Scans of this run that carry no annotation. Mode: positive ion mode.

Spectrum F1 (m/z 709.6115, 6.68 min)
366.2977 100
367.3004 22
368.3056 2

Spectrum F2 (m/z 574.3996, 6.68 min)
96.0196 3
121.0640 4
122.8816 3
141.0777 4
147.0831 3
165.0901 4
167.1048 4
170.0928 4
183.0611 4
184.0749 3
186.1000 4
192.1065 3
233.1881 12
235.1572 4
241.1023 7
255.1567 4
263.1461 5
277.2173 9
288.9278 4
329.3822 4
345.1453 4
351.2032 4
381.3609 4
387.2199 4
413.1036 4
420.7711 4
445.2386 8
467.2271 5
469.3383 3
510.2031 4
515.9909 3
519.3321 12
533.4170 3
557.3671 15
558.3912 7
574.3954 100

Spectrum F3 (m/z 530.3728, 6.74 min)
99.0463 10
121.0642 8
131.0677 8
167.1087 7
169.0410 9
177.1105 14
209.1149 9
219.1188 10
233.1888 14
249.1595 7
255.1730 7
268.2163 8
277.2166 8
278.2257 7
279.1223 8
280.1572 8
329.1566 8
331.2382 7
331.8324 7
344.7115 8
363.2998 9
366.3393 8
378.1773 9
401.2122 13
421.2063 8
429.1940 8
444.9738 9
462.2398 7
471.3417 7
480.7111 9
491.2365 7
509.0988 8
509.2156 8
513.3422 8
526.8566 8
530.3684 100

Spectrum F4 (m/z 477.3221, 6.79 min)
111.0397 1
112.0531 1
127.0358 2
141.0496 1
171.0606 1
171.0963 1
189.0656 1
199.0947 2
209.8100 1
215.0846 1
218.0775 2
320.2196 1
325.0164 1
337.1613 3
338.1694 1
366.2950 2
367.3091 2
374.8488 1
377.1908 3
391.2092 1
397.1593 1
402.2678 1
412.1664 1
417.1873 1
429.1939 1
438.2076 1
446.4483 1
448.7133 1
454.1591 1
457.2305 1
458.3545 1
473.3397 1
474.3485 11
475.3494 10
475.5524 1
477.3189 100

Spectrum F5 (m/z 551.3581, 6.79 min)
49.9957 6
130.0672 10
146.1069 6
161.1003 6
168.0721 9
183.2176 6
186.0878 7
199.0920 7
215.1502 7
263.1239 7
275.2030 6
282.0757 6
305.1771 7
366.3002 8
385.1751 9
400.1472 6
421.1841 6
434.1180 6
454.8889 7
458.2352 14
471.2227 6
487.1286 6
487.8579 6
495.2968 6
518.4401 7
521.3531 7
526.9844 9
527.1260 6
527.3134 8
533.3994 6
548.3081 6
548.3849 15
549.1635 8
549.3336 7
549.8306 6
551.3554 100

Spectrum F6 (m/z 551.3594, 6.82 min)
165.0954 7
177.1171 7
184.1049 10
186.0867 10
201.0401 7
237.2220 7
287.1552 7
320.9537 8
331.2128 7
383.2405 10
397.1515 9
418.8759 7
423.4334 8
425.2166 7
428.2133 8
430.2170 7
433.1029 8
473.3528 9
480.0351 7
540.7969 10
542.2603 14
549.1821 8
549.3397 7
549.3968 7
549.4388 7
549.6328 5
551.3552 100

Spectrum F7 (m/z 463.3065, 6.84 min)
113.0858 4
127.0394 4
134.0948 3
188.0658 4
199.0954 4
215.0864 3
217.1078 3
246.1379 3
253.1824 3
255.1893 4
287.1927 6
307.2077 3
309.2796 3
344.1654 3
349.1450 3
353.1762 3
355.2361 3
360.4006 4
363.1713 3
372.9293 4
379.1600 3
381.1674 3
398.1701 3
399.1906 6
402.8554 4
411.2303 3
415.1796 5
418.2291 3
421.2024 4
428.7618 3
433.1781 3
433.2526 3
440.2435 3
441.1626 3
461.3467 3
463.3057 100

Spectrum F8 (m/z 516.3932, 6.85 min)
133.0873 49
135.0852 50
142.9413 51
171.0654 34
199.0954 52
200.1047 48
214.1185 38
227.9511 37
230.1044 35
269.1300 50
273.9833 48
343.2209 36
359.2027 79
367.3051 39
382.1432 34
385.1953 56
393.1844 39
405.2795 61
411.3070 37
414.7649 52
429.2029 56
430.2111 40
436.2733 34
436.8763 44
448.3600 53
470.2327 46
475.1259 48
477.3016 35
492.1404 36
499.3612 100
501.3702 35
511.1716 40
511.2166 42
513.2568 50
513.3527 37
516.3893 56

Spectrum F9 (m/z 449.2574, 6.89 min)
111.0444 6
133.0853 5
161.0651 7
170.0361 6
173.0962 5
177.1144 21
179.0292 5
184.0052 6
207.0321 6
257.2447 6
259.0245 5
270.9251 5
272.2007 5
282.9255 5
294.7314 6
322.0886 5
342.8669 5
357.7043 6
367.2974 5
369.2979 100
370.3010 20
373.2381 6
378.1931 5
385.1763 8
386.1995 6
388.8790 5
389.0910 5
393.2432 5
394.1672 6
401.2576 5
408.3658 5
408.6996 5
419.1898 5
446.2874 7
447.2683 18
447.3405 6

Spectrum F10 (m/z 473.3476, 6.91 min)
144.9355 2
160.9564 2
169.9607 2
177.1065 2
193.0679 1
195.1244 2
228.1341 2
243.1294 2
247.1532 1
262.0630 2
305.2373 3
315.1781 5
337.1658 3
341.1962 1
349.1408 1
377.8678 1
381.2213 1
388.1413 2
391.3367 5
392.3595 2
398.3382 1
409.1874 2
412.1867 2
417.2443 1
431.1793 2
431.2289 2
433.1899 1
433.7368 2
436.9838 2
446.0364 2
447.2083 2
455.3405 3
457.3114 1
470.2147 2
471.2333 32
473.3452 100

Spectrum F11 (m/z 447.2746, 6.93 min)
105.0748 1
127.1447 1
170.0541 1
184.0644 1
194.1144 1
213.1147 1
241.0964 1
270.1000 1
277.0780 1
279.1821 1
283.1797 1
285.6968 1
287.1862 1
288.0697 1
288.1676 1
295.2575 1
313.2181 1
319.2197 1
327.1149 1
336.1528 1
343.3678 2
347.3285 1
351.2895 1
363.1745 1
367.1559 1
369.2972 25
370.3039 9
393.2271 1
405.0465 1
420.1352 1
420.2249 1
430.0518 2
444.3445 2
445.2877 6
445.7715 1
447.2707 100

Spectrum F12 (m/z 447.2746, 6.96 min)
139.1513 1
149.8885 1
169.0412 1
177.1163 1
197.0769 1
213.0743 1
223.1384 1
245.1429 1
250.1156 1
254.1920 1
323.3292 1
328.0388 1
328.9282 1
331.1154 1
335.1476 1
354.1977 1
357.1137 1
366.1048 1
369.2971 23
370.2997 3
371.3360 1
385.1513 1
389.0244 1
389.2246 1
394.0685 1
397.0805 1
400.3787 1
409.2471 1
411.7348 1
424.0607 1
425.7384 1
427.8686 1
444.2399 1
445.2916 1
445.3815 1
447.2713 100

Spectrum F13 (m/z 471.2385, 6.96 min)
121.0666 6
139.0644 5
142.9380 14
163.1097 4
190.9503 5
195.1209 10
197.2296 6
227.1945 5
288.2525 7
306.2422 5
315.1790 15
316.2016 5
329.2351 5
343.1286 4
351.1333 9
351.2957 6
355.9339 4
385.1718 5
391.3422 12
392.2793 4
411.1777 5
428.1940 4
445.2891 6
450.8790 5
452.0417 6
452.2152 5
455.3268 16
456.3315 5
460.8808 5
465.2186 6
465.2658 5
466.3653 5
469.2448 4
469.3314 5
469.3716 6
471.2346 100

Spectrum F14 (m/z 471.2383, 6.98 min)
93.0712 5
107.9688 5
113.1366 5
124.9889 5
142.9418 5
143.9981 5
151.1508 5
173.0938 5
195.1218 12
196.1246 7
241.2546 5
269.1562 6
285.2793 5
311.2180 5
315.1741 20
316.1828 9
321.2467 5
345.0965 5
355.1312 5
376.6703 5
391.3427 45
392.3417 15
399.2290 5
405.3518 5
414.7245 5
427.2058 5
429.1989 5
429.2845 5
431.3950 5
432.5324 6
449.1021 6
449.8531 6
451.2555 5
455.3332 14
456.3448 10
471.2368 100

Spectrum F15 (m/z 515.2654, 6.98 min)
117.0971 8
142.9363 12
160.1271 8
165.0880 9
188.1095 11
210.1248 9
219.1210 10
239.1509 12
239.1788 7
359.2036 14
373.8100 9
386.1924 9
392.2735 7
393.1766 11
404.1747 7
411.2547 7
411.3031 8
412.2022 7
412.2683 10
429.1919 11
434.2433 8
435.2142 7
435.3613 11
436.3657 10
447.2132 16
455.1657 8
465.2215 10
470.2242 11
471.2281 15
477.1844 9
487.7095 8
499.3620 26
500.3624 11
512.8289 7
513.2570 8
515.2615 100

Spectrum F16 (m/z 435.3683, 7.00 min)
121.1039 7
128.0396 6
142.0606 6
149.0930 7
163.1098 5
171.0654 5
189.1317 4
217.9561 5
239.1481 5
251.8087 5
283.2707 5
293.1327 6
318.2186 5
333.1611 12
350.8838 5
351.1299 6
366.2945 6
375.8635 5
381.6947 11
391.0999 5
392.1316 8
399.2290 8
411.1821 5
430.4325 4
433.1203 4
433.2925 100

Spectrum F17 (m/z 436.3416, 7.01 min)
106.0707 8
127.0350 8
155.0336 9
168.0724 7
173.0753 8
218.0412 7
282.9022 6
291.1587 6
294.1443 7
295.1349 7
298.0960 9
300.7198 8
321.3036 7
321.9995 9
346.2358 7
363.2888 8
366.8858 7
372.2224 7
379.1692 7
383.1397 11
397.1764 5
399.1928 13
410.7744 7
410.8550 7
411.1865 6
432.9254 8
433.2933 100
433.3609 8
434.2924 98
436.3385 54

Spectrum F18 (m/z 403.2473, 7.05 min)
100.0789 2
109.1028 2
123.0077 2
133.0941 3
157.0670 2
239.1448 2
271.1624 2
277.2174 2
285.1525 2
286.2322 2
298.2334 2
301.2791 2
306.0716 2
308.2916 2
310.3092 2
313.2608 2
325.2647 3
336.9162 2
337.1390 2
352.2865 2
358.0168 2
359.3887 3
363.1904 3
370.3358 2
375.6742 2
389.3894 2
391.3357 2
399.1980 5
399.2891 2
400.1159 2
400.1967 4
400.2711 3
401.1395 3
401.1938 3
401.2706 8
403.2455 100

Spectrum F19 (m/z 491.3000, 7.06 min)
140.0683 5
141.9540 5
158.0812 6
165.0035 6
198.0829 5
211.1325 6
216.9200 5
268.2719 6
282.8620 4
288.9220 5
296.7815 5
345.1997 5
366.1428 6
372.2031 5
391.3332 6
391.3711 5
401.1605 7
407.9759 5
411.1895 5
411.3028 6
413.3218 100
414.3260 41
420.2295 5
423.1595 7
438.7373 6
447.2083 5
452.2112 5
453.1763 6
465.2443 5
470.2213 8
471.4760 5
482.7426 6
488.2630 6
488.3601 5
489.3156 5
491.2954 67

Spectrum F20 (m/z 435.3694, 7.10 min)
109.1009 7
128.0533 7
171.0605 7
180.1150 8
195.0673 7
199.0957 6
204.9645 7
211.1099 6
237.0726 6
239.1495 15
281.3084 6
283.2610 6
309.1122 6
329.3080 6
347.1851 7
348.2463 6
351.0259 6
361.6861 6
366.2579 6
366.2960 6
374.2954 6
376.8175 6
384.6611 8
390.1957 8
391.2263 8
395.2198 6
397.1171 6
397.2018 7
397.2598 6
408.2703 6
415.2886 6
415.3170 6
420.2917 6
429.1991 6
433.1457 8
433.2906 100

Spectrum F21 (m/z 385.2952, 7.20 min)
114.0465 11
143.0754 8
197.0872 11
217.0756 10
228.1907 10
235.1519 10
241.0938 11
267.1586 8
295.1965 9
301.1135 10
309.2691 9
314.9468 9
320.2380 9
326.3350 9
329.1161 10
335.2856 8
336.3321 6
337.3037 10
338.3169 11
341.2036 9
343.7078 12
352.3210 8
354.3345 13
354.8986 8
355.3486 8
365.3096 9
369.3563 11
383.1855 5
383.2586 10
385.2916 100

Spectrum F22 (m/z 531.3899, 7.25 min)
106.0892 10
173.1279 8
237.1428 9
291.2404 9
322.9790 7
323.1149 8
359.2033 7
381.1833 8
386.8416 9
397.1959 9
399.1918 12
409.2234 8
415.2823 10
421.2133 8
425.3530 9
447.2023 8
451.1584 8
453.2354 8
459.1655 9
467.1839 8
470.1872 10
488.2044 9
502.3186 8
511.3159 8
513.2888 9
514.3669 9
516.1647 7
529.2494 10
529.3084 8
531.3900 100

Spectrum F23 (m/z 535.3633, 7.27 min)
81.8959 3
142.0608 3
156.0735 3
199.0897 4
211.1239 3
214.1971 3
223.0146 4
243.1156 3
243.1746 3
315.1516 3
354.0854 3
361.2246 3
381.1783 3
389.2835 4
397.1992 5
399.2036 3
406.0891 3
411.1899 3
455.1484 4
457.3518 13
458.3481 3
459.3100 4
465.2144 4
466.2924 3
472.2326 3
482.7864 3
491.8093 3
498.3047 3
507.5022 4
519.4291 3
521.7129 3
531.2927 3
532.3853 8
533.2492 3
533.3400 3
535.3603 100

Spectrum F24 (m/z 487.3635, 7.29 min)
127.0327 1
133.0987 1
144.0290 1
192.1428 2
195.1224 2
198.0997 1
206.1997 1
212.8013 1
222.1447 1
232.9232 1
235.1151 1
235.1364 2
246.1315 1
316.1803 1
357.1400 2
377.1900 1
378.2860 1
383.1590 1
392.3287 1
402.1804 2
405.3492 1
408.9089 1
411.3794 2
412.1951 2
419.1797 2
424.1861 1
425.4057 1
435.0228 1
446.7347 1
448.2122 1
461.1951 2
466.2162 1
469.3476 2
480.4585 1
485.3444 1
487.3611 100

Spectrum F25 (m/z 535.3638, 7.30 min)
129.0390 3
142.0560 4
172.0636 2
200.0989 4
217.7708 3
226.9536 2
232.8625 2
241.2048 2
260.9208 2
288.7628 3
304.6805 3
326.3012 3
329.0544 2
338.2287 3
381.2061 3
399.1836 3
411.1931 3
421.2280 3
455.3227 3
457.3482 4
459.3397 2
463.1819 2
467.1825 2
471.2254 5
475.0605 2
482.8693 2
487.2169 2
490.9974 3
511.0497 3
515.2556 2
530.2616 2
532.3996 5
532.4627 3
533.3409 6
533.4551 3
535.3605 100

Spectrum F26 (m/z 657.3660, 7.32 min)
111.1158 11
125.0956 10
148.0014 7
155.0708 8
158.9657 7
218.0705 8
226.0801 7
226.9618 8
258.9318 7
295.1553 8
305.1949 8
307.2390 7
335.1835 8
356.1555 7
376.8979 8
387.2328 7
389.1461 7
392.3127 10
432.7473 8
435.7995 9
494.3393 9
528.6172 9
535.3256 49
535.5670 7
536.3283 23
537.3211 13
545.1517 7
549.9807 7
565.2479 9
573.0908 7
590.0695 7
597.3768 7
649.2189 8
654.3726 7
655.3471 17
657.3597 100

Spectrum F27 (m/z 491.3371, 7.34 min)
111.0423 3
143.0610 3
156.0735 3
160.9893 3
199.0927 3
207.0980 3
216.9406 4
220.9362 3
243.1230 4
279.1957 3
288.9252 9
337.1733 3
338.1592 3
341.8764 3
377.1948 3
380.3052 3
401.1754 5
413.3191 9
415.3282 3
419.1735 3
420.8702 4
425.1801 3
442.1828 3
443.1039 3
443.2002 3
445.6628 4
447.1344 3
447.2124 3
452.1813 3
453.1508 3
467.1606 3
470.2345 3
487.3589 3
488.3605 5
489.3497 3
491.3341 100

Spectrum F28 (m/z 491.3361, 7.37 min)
84.8961 3
127.0327 3
142.9396 3
156.0735 3
158.0587 4
173.0961 3
175.0337 3
187.0491 4
189.0740 3
199.0924 3
208.1158 3
215.0849 3
220.9332 3
245.3079 3
255.2375 6
286.2085 3
287.8639 3
319.1489 3
321.2677 3
337.1600 4
340.1601 3
349.2414 4
350.2909 3
355.9825 3
414.3272 3
419.2020 5
436.4018 3
447.2192 3
449.1606 3
458.7853 3
471.3289 3
488.3655 4
489.3060 4
489.4190 5
489.7634 3
491.3334 100

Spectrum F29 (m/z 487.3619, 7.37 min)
112.0511 13
142.9515 10
171.1069 9
199.0923 9
230.0771 10
276.7537 9
285.2364 12
288.9235 8
311.2422 10
315.1774 12
348.2788 8
350.9132 13
353.3367 8
360.9218 8
365.1343 8
401.1712 10
405.3633 10
413.3877 10
422.3410 8
423.5033 13
427.2999 10
442.3159 9
444.1516 9
444.3571 9
448.1784 13
451.2971 9
452.0669 8
469.3610 9
470.1459 10
472.1934 9
473.1928 10
485.2459 30
485.3060 10
485.3781 9
485.4658 10
487.3573 100

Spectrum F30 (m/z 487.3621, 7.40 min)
128.0653 19
156.0735 12
167.1113 13
173.0412 13
174.0583 11
203.0854 14
226.9482 12
227.1254 13
259.1750 15
275.1306 10
282.9790 13
286.2450 9
288.9217 18
313.2078 11
337.1791 17
356.8955 15
365.1381 13
366.1503 15
367.1487 12
375.1265 15
375.7550 11
377.1980 9
392.3124 10
392.3400 15
399.2007 12
400.2050 16
401.1673 12
410.9153 13
419.2264 11
420.1886 12
424.1859 15
442.1868 11
444.0468 11
467.7327 11
485.2502 18
487.3594 100

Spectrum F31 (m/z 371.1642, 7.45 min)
181.2085 45
230.0016 32
234.1670 44
274.1775 41
309.2898 41
312.2788 38
320.7721 49
327.2302 40
328.2399 33
329.2530 43
329.2927 54
333.6658 32
353.2058 33
355.3858 41
368.4238 100
369.2527 58
371.1658 88

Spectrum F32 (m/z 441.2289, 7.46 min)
69.1032 6
134.0947 6
142.9391 10
143.9383 6
151.0956 14
152.1015 5
155.1972 5
159.0611 6
183.2124 5
214.1068 5
226.9606 5
240.2663 5
242.9232 5
242.9729 6
258.9093 6
270.2541 5
284.0715 5
288.9167 5
297.1793 5
326.3455 6
327.2391 6
342.8190 6
352.8956 5
361.3283 9
370.9411 5
371.1638 5
374.3080 21
398.8749 6
399.1879 11
400.2035 5
405.7001 5
409.2592 6
416.2290 5
438.2956 6
439.3127 6
441.2242 100

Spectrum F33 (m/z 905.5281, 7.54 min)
199.1343 6
226.9626 7
243.9351 6
278.8862 5
282.2695 6
343.0139 6
374.2902 6
391.2682 6
430.9064 5
441.2246 11
452.8834 5
459.2197 4
482.8512 4
533.1419 5
539.2383 7
563.2663 5
619.1564 5
634.8926 6
670.2607 4
677.9074 6
696.2262 5
729.9628 5
734.7557 5
784.8911 5
828.6588 5
845.2737 5
855.0739 4
857.5313 5
874.4082 4
886.3827 4
895.9233 4
901.6339 4
902.4515 4
903.5583 5
903.6595 4
905.5214 100

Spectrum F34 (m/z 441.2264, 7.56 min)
119.0821 4
133.0879 4
140.1412 4
142.9374 17
151.0960 16
153.1019 5
231.0620 5
249.1564 5
250.1768 8
259.8578 4
262.0695 4
291.8379 4
298.1472 5
309.3001 4
318.0973 5
319.0492 4
328.0803 5
328.2317 4
328.7475 5
345.2179 4
361.3324 9
361.3755 5
374.3003 12
393.2982 6
399.1943 9
402.2001 4
406.2129 4
415.2589 4
422.4063 5
424.8310 4
427.1228 4
438.2844 9
438.7783 7
439.2809 5
439.6899 5
441.2230 100

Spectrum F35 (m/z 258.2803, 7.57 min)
96.9228 6
103.0974 7
133.1032 7
144.1412 7
170.0075 7
173.1275 7
174.1476 6
189.1724 8
196.1661 7
197.1009 8
201.0203 10
214.1503 8
219.0971 6
238.7293 8
253.0762 7
256.2633 100
258.2793 44

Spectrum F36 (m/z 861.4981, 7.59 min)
149.0602 7
159.0635 10
226.9541 7
235.1303 7
247.0939 6
273.1799 6
277.2206 8
281.2109 7
296.1234 6
299.9747 7
304.8889 8
333.1025 7
335.2124 8
357.2451 7
385.1793 8
413.2137 7
441.2245 13
444.0677 10
485.2419 6
486.2640 7
521.3535 8
586.1022 8
630.6882 8
635.1740 7
644.8702 9
684.9520 6
688.2110 9
703.4601 9
754.2600 9
785.4828 9
828.9460 7
838.3632 7
844.9216 7
859.4854 9
859.5320 9
861.4943 100

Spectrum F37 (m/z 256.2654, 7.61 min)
95.9379 2
102.0895 2
111.0044 2
139.8185 2
144.1363 2
158.0260 3
178.9872 2
187.1469 2
187.9999 2
201.9213 2
205.0153 2
214.0919 2
214.1472 2
214.9183 2
215.0334 2
229.9169 2
240.1518 2
241.2200 2
251.0445 2
254.1725 2
256.2635 100

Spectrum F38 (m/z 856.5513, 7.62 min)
149.0650 65
220.9389 48
226.9534 31
233.1933 62
245.0770 54
309.1425 56
441.2303 35
442.2366 47
447.9168 65
453.1799 46
454.3244 43
466.5322 46
470.2749 54
485.2480 32
486.2504 43
486.8430 43
501.2133 53
501.2579 58
508.3355 59
524.3881 51
536.9855 51
571.8472 49
578.3373 53
605.4084 59
641.4327 58
649.2990 69
685.1232 52
740.4034 46
748.9944 43
789.4022 47
808.9397 59
809.4661 43
853.5661 77
854.4568 49
854.5276 41
856.5443 100

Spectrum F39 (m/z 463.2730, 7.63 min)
96.0626 4
126.8576 3
135.0548 3
177.0878 3
212.1976 3
215.0392 3
239.9575 3
242.9229 3
262.9195 3
268.8749 3
299.2166 3
309.7761 3
343.0802 3
367.3809 3
374.6830 3
377.1562 3
379.1530 3
383.3118 100
384.3156 16
385.3167 5
386.3202 3
397.1949 3
399.1936 6
407.2321 4
409.2746 3
419.3197 3
422.6924 3
430.8073 4
432.1920 3
442.1906 3
449.1981 4
453.2137 4
460.2673 3
460.3049 4
460.7903 5
461.2861 3

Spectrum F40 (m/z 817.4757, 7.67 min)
149.0564 4
226.9456 7
232.8868 3
265.1455 4
337.1025 4
373.1942 5
435.3010 3
464.1889 5
472.3276 4
483.2236 4
487.2609 3
511.0993 3
512.1030 3
524.1063 3
527.9858 3
549.3973 4
551.5870 3
552.1995 3
574.3347 3
576.3012 3
587.3171 4
598.3449 4
615.8292 4
715.2371 3
751.6829 3
771.3807 4
777.3947 4
781.5115 3
813.4305 3
814.5482 4
815.5106 4
817.4700 100

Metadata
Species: Cyanobacteria
Acquired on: maXis
Preparation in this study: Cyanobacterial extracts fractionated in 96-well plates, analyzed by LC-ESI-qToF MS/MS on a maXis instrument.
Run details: method: LC-ESI-qToF MS/MS, maXis
Dataset: Cyanobacteria
